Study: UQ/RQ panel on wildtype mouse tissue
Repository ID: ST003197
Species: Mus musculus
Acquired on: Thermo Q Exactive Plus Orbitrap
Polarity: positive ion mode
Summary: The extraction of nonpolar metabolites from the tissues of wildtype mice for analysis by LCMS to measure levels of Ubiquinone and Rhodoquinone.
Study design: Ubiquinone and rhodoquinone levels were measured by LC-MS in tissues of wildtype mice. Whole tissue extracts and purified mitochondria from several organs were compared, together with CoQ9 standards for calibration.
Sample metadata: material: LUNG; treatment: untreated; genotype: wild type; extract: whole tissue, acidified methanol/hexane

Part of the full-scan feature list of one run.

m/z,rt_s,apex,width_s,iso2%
679.458,544,3.4e4,7,-
811.599,544,3.2e4,1,-
961.719,544,2.9e4,11,-
993.676,544,2.8e4,4,-
796.537,544,2.8e4,27,-
942.731,544,2.7e4,4,-
969.714,544,2.6e4,2,-
755.558,544,2.3e4,1,-
925.698,544,6.5e4,9,-
743.434,544,3.7e4,5,-
707.475,544,3.2e4,26,-
955.736,544,2.9e4,5,-
756.553,544,2.3e4,15,-
840.682,545,3.9e4,23,-
916.705,545,2.6e4,2,-
786.609,545,2.6e4,23,-
723.492,545,2.5e4,2,-
609.358,545,2.4e4,9,-
900.692,545,2.3e4,1,-
866.700,545,5.2e4,7,-
952.699,545,4.3e4,4,-
864.614,545,3.3e4,1,-
675.496,545,2.7e4,2,-
971.736,545,2.4e4,2,-
615.590,545,5.8e4,3,-
647.461,545,4.0e4,3,-
644.506,545,2.6e4,2,-
941.721,546,4.3e4,2,-
647.473,546,4.1e4,2,-
901.696,546,3.0e4,2,-
942.716,546,2.4e4,2,-
639.352,547,3.7e4,1,-
952.689,547,3.1e4,1,-
846.625,547,3.0e4,10,-
753.494,547,2.5e4,1,-
968.650,547,2.4e4,3,-
859.544,547,2.4e4,1,-
877.581,547,2.3e4,2,-
707.485,547,2.7e4,1,-
839.658,547,3.9e4,12,-
